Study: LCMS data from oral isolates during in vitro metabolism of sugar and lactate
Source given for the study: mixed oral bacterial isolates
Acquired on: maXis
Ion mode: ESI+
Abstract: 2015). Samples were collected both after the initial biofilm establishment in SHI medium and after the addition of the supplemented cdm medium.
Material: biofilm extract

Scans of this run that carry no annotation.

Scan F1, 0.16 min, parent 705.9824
388.195 15
472.519 16
511.387 15
515.929 15
521.000 18
537.939 15
577.152 16
602.017 35
622.016 18
644.005 100
645.009 61
646.019 15
668.488 15
705.977 25

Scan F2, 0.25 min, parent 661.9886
134.999 5
305.981 5
329.974 6
392.911 5
394.977 5
426.969 4
545.019 6
549.843 5
575.962 5
619.939 5
640.996 5
641.510 6
659.984 100
661.982 19

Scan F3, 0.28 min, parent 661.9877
185.042 13
214.834 11
257.096 12
271.962 13
291.973 11
365.108 11
374.916 14
380.936 13
381.879 11
386.863 12
442.672 16
465.121 12
551.726 11
659.985 100

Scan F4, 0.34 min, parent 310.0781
129.069 12
130.057 11
137.047 21
158.041 13
159.027 22
168.954 12
168.990 30
174.037 100
190.975 14
218.867 12
221.035 12
236.883 11
281.014 20
305.021 14

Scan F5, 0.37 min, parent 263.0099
110.034 6
113.034 12
119.040 6
136.014 11
137.046 100
139.998 9
153.039 25
168.990 8
174.992 8
192.999 6
197.009 6
197.087 8
207.019 7
211.014 7

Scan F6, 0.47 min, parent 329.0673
138.968 10
156.981 28
166.061 11
177.008 12
177.062 100
182.034 10
195.069 13
212.039 11
247.065 16
257.040 12
275.053 24
283.014 11
319.072 11
327.227 21

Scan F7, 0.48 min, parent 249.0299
93.043 40
110.070 100
139.883 35
156.046 41
156.980 63
166.060 53
175.990 37
178.136 62
181.100 38
181.125 38
190.008 41
192.060 38
207.122 37
223.163 43

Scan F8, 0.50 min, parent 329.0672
174.990 19
177.006 16
177.063 100
178.068 12
184.056 18
229.049 15
239.034 15
257.045 17
258.041 17
267.070 17
275.052 12
301.070 11
311.049 11
327.221 15

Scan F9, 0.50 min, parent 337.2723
155.082 18
178.047 12
181.059 23
220.989 13
221.091 12
229.021 14
245.026 13
252.949 14
255.002 26
257.007 20
273.016 23
285.090 12
313.125 14
337.269 100

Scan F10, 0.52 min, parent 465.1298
155.079 11
162.044 8
176.058 7
203.076 40
222.014 8
229.044 12
242.983 7
267.076 100
267.148 7
268.080 17
269.081 12
300.081 7
311.068 7
384.924 7

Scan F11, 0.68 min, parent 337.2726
120.076 13
121.083 8
169.096 100
170.101 16
222.061 9
225.059 10
229.010 8
253.051 11
257.080 8
271.058 16
291.064 8
295.205 8
320.071 8
337.268 39

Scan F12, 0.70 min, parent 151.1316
91.054 7
94.073 8
103.056 8
107.046 9
108.985 8
120.080 41
121.029 8
122.097 8
132.001 7
134.096 47
135.103 100
136.107 33
148.112 8
151.131 14

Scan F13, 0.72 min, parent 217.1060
107.069 11
125.985 10
128.982 14
143.980 10
146.961 10
155.055 12
157.044 9
171.105 9
177.006 12
195.952 8
197.104 10
198.100 9
198.187 9
217.104 100

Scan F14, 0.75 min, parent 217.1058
110.059 9
113.945 9
122.972 9
131.999 9
156.066 10
163.123 10
166.187 9
169.060 10
174.070 10
177.113 11
192.998 10
195.134 10
215.100 11
217.104 100

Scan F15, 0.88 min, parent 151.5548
107.074 15
109.991 9
111.020 9
111.081 8
120.081 20
121.083 8
131.002 10
132.004 13
134.095 45
134.938 14
135.104 100
136.106 29
148.097 11
148.114 13

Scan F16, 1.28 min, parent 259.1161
94.064 15
146.063 15
150.057 16
155.088 14
157.077 16
159.051 13
169.099 14
181.084 14
191.178 14
201.185 13
213.079 13
237.036 15
257.088 16
259.115 100

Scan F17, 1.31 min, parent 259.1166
150.058 8
158.091 9
167.022 8
167.125 9
184.959 9
184.980 9
199.174 9
211.090 8
226.119 9
227.131 9
231.059 10
242.095 8
257.246 8
259.113 100

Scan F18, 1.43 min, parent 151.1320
84.957 7
90.980 8
105.042 7
106.067 7
110.007 7
120.079 20
121.083 7
122.055 9
130.997 7
132.001 14
134.094 47
135.103 100
136.105 23
151.132 24

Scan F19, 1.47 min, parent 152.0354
95.047 6
108.987 7
109.097 6
110.974 6
120.083 8
121.086 7
122.060 8
132.003 7
134.096 28
135.049 6
135.103 50
136.105 14
150.126 100
152.034 6

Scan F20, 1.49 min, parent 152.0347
106.020 13
107.998 16
110.975 14
115.053 13
120.080 12
121.086 13
128.017 17
132.011 12
134.097 30
135.102 70
136.104 18
149.014 14
150.002 14
150.126 100

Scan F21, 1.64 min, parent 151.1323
87.968 9
107.072 9
119.070 8
120.080 8
120.994 15
121.028 21
122.075 8
132.003 22
133.062 9
134.095 36
135.105 100
136.109 12
137.115 8
151.129 21

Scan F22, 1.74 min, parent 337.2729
169.057 78
171.968 70
197.082 100
202.044 75
216.035 68
251.059 68
252.888 68
261.051 85
289.045 75
307.057 93
307.102 67
313.078 68
317.094 67
331.131 70

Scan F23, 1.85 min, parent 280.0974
120.930 44
149.025 69
181.009 49
193.018 99
196.027 53
204.111 50
219.112 54
226.957 55
229.064 65
240.897 50
243.996 45
244.101 55
245.977 60
280.094 100

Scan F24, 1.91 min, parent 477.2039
197.125 11
219.110 14
235.075 12
271.095 30
281.081 49
282.085 10
283.104 100
284.106 21
289.104 11
290.102 13
299.090 98
300.096 14
317.100 98
477.200 35

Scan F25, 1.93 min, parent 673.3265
235.074 6
271.096 9
280.096 5
281.080 53
282.082 7
299.090 98
300.094 17
317.101 100
318.103 10
477.200 96
478.204 25
479.201 7
495.211 78
496.217 22

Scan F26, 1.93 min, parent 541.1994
197.125 4
283.104 100
284.105 13
299.069 15
317.080 17
318.085 6
335.090 26
336.094 4
345.074 18
346.158 13
363.084 20
364.090 4

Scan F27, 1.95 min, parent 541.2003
283.104 100
284.108 10
299.070 8
317.080 13
335.090 10
345.075 11
363.084 12

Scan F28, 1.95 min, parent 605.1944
261.121 9
280.095 100
281.105 7
282.095 7
299.070 22
317.076 24
318.076 7
335.092 20
345.075 20
363.089 18
378.159 13
410.155 30
410.656 11
559.180 7

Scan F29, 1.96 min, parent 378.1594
136.082 15
155.081 19
167.122 8
180.068 14
180.977 8
181.052 14
197.128 17
198.128 10
261.120 13
271.064 11
280.095 100
299.069 16
317.078 18
350.030 9

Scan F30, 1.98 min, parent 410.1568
107.049 14
157.002 20
187.016 13
187.973 13
198.125 20
212.145 14
234.113 22
236.078 15
261.123 20
280.097 100
300.074 13
321.074 13
328.046 16
335.090 16

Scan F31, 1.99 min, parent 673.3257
136.071 8
261.119 9
280.096 100
281.081 22
282.087 14
299.088 36
317.099 32
410.154 40
410.651 15
412.145 8
477.200 44
478.207 14
495.209 41
496.214 15

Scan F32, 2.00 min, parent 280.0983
107.048 14
155.079 22
172.037 10
195.089 10
197.138 15
198.058 10
219.107 14
229.048 14
234.113 10
236.075 10
249.108 10
261.122 21
265.071 10
280.097 100

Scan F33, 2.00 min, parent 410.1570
120.080 6
136.077 9
155.078 8
229.051 6
261.120 8
271.096 6
280.095 100
281.100 6
299.069 9
317.079 18
323.169 7
335.090 11
337.132 7
359.242 6

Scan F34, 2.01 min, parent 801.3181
280.096 100
281.097 8
283.104 17
299.068 8
317.079 11
335.089 7
345.074 12
363.086 8
410.154 60
410.656 26
411.155 10
540.210 11
540.711 7
605.190 7

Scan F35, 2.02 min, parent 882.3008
315.041 41
333.053 44
335.090 37
347.031 20
361.044 100
362.058 30
363.043 29
380.074 65
381.080 27
575.157 63
577.148 32
621.158 26
622.182 87
623.173 43

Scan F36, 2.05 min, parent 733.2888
115.036 20
213.054 30
231.066 17
249.074 22
317.091 36
363.061 14
376.687 13
377.033 31
425.682 14
473.167 100
474.170 33
583.365 12
644.010 55
645.037 15

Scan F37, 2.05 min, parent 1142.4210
283.099 7
317.078 6
335.092 6
362.065 62
363.070 9
380.076 100
381.079 18
382.086 7
413.198 5
622.177 81
623.181 28
624.182 6
882.298 20
883.300 10

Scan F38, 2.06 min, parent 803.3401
280.096 83
283.105 100
284.104 19
317.078 14
335.089 27
345.078 8
363.080 17
410.151 8
410.658 13
540.712 8
541.192 11
544.217 8
559.185 8
605.191 9

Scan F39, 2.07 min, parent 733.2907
213.051 22
249.069 19
317.088 12
382.044 12
411.178 12
427.104 12
430.168 12
473.168 78
473.666 12
474.684 13
559.733 12
644.010 100
645.011 18
646.028 12

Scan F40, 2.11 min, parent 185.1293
97.970 22
114.959 12
134.056 23
137.038 13
140.108 24
141.959 20
143.088 24
152.069 13
157.135 12
164.965 13
167.042 13
181.950 15
183.115 16
185.128 100

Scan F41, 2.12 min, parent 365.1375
131.004 12
154.073 12
164.047 14
239.823 12
277.009 13
288.917 12
291.140 12
319.064 12
323.094 20
340.111 16
343.098 14
363.087 15
363.243 12
365.137 100

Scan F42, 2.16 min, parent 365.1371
153.018 14
155.113 12
201.993 12
203.841 11
206.950 13
218.896 13
229.076 14
266.879 12
277.069 13
311.984 14
335.105 11
345.077 20
359.042 13
365.135 100

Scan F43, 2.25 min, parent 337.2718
116.056 12
134.979 14
160.899 15
193.912 14
210.091 13
218.046 13
222.946 13
252.990 13
292.166 14
294.218 12
295.092 17
303.136 16
335.256 13
337.274 100

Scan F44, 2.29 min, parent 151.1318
108.081 12
111.966 14
114.969 12
119.077 13
120.079 28
131.004 14
132.009 12
134.095 28
135.104 100
135.125 14
136.108 13
137.110 12
138.046 16
149.007 14

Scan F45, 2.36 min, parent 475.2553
181.092 5
182.098 5
227.131 7
247.107 7
249.120 52
250.125 11
251.082 100
252.085 14
267.129 12
349.103 5
360.151 10
361.142 5
370.144 6
444.062 6

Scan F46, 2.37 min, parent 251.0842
120.078 11
145.097 8
188.035 12
193.085 10
194.936 10
208.137 9
213.047 8
214.919 9
220.105 13
221.089 20
232.065 8
245.147 9
249.121 29
251.081 100

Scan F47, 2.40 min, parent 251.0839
143.036 94
145.050 70
151.042 88
162.973 75
173.040 82
181.093 71
185.018 81
188.019 81
190.997 100
195.039 71
202.024 73
212.942 67
233.985 73
248.120 64

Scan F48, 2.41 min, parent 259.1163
107.055 9
125.082 7
155.083 8
157.099 7
173.155 7
180.103 7
181.097 11
196.097 7
199.028 7
209.057 8
215.041 7
247.230 7
257.249 9
259.114 100

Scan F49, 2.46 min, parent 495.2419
149.012 13
193.996 13
200.001 12
259.116 100
260.115 27
267.048 12
267.121 13
276.053 13
287.093 12
305.096 13
330.672 11
435.059 15
448.547 32
450.160 13

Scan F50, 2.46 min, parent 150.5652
107.074 9
108.033 11
111.045 11
117.961 9
119.075 9
120.080 8
122.103 9
128.017 8
132.006 14
132.079 9
133.085 8
134.095 52
135.103 100
136.108 19

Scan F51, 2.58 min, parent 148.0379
90.980 12
91.054 10
106.004 23
106.065 11
107.051 9
110.976 9
120.078 15
124.016 11
126.025 11
128.946 9
130.037 10
134.095 29
135.103 100
148.038 9

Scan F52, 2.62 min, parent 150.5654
106.065 7
110.977 8
112.955 8
120.078 8
122.042 8
122.064 11
130.999 8
134.097 24
135.104 100
136.105 26
137.999 9
138.079 7
147.007 12
149.012 8

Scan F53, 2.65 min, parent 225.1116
111.001 9
125.070 15
129.066 9
140.105 9
141.960 11
153.101 10
157.133 10
181.096 100
185.126 19
189.052 10
190.080 10
190.129 11
197.124 16
223.098 9

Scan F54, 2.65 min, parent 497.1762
181.098 18
237.053 18
255.063 20
256.065 13
265.119 12
267.047 25
267.112 14
273.067 16
285.056 62
303.066 56
313.051 34
314.050 13
331.063 100
332.065 16

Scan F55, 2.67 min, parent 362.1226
125.070 9
181.096 100
182.099 14
219.042 9
229.102 12
237.052 13
248.072 40
249.068 9
255.064 17
257.078 93
267.046 12
273.076 9
285.056 27
303.067 16

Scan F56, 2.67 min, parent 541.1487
237.052 18
255.062 22
267.047 48
268.048 13
273.077 13
285.057 80
286.058 16
303.067 77
313.050 33
331.063 55
332.069 14
495.138 100
496.145 20
497.137 28

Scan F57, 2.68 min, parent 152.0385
94.071 8
120.078 5
131.999 7
132.943 5
134.097 22
135.104 57
136.106 11
137.041 10
137.111 8
146.048 9
150.126 100
152.042 8

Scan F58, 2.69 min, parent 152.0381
106.071 9
107.067 9
116.973 7
119.021 12
120.082 11
132.004 8
134.067 9
134.096 12
135.103 51
136.106 7
137.045 11
138.027 7
149.983 7
150.126 100

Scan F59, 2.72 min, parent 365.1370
110.057 15
131.004 16
165.078 14
201.114 14
219.041 13
241.051 14
272.044 14
281.229 13
301.040 12
305.243 16
317.112 16
341.018 16
360.174 14
365.134 100

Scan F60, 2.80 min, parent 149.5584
90.978 10
104.007 12
107.004 10
109.993 10
117.075 10
120.080 26
121.083 10
123.005 9
128.015 9
130.077 9
134.096 49
135.104 100
138.032 11
146.027 9
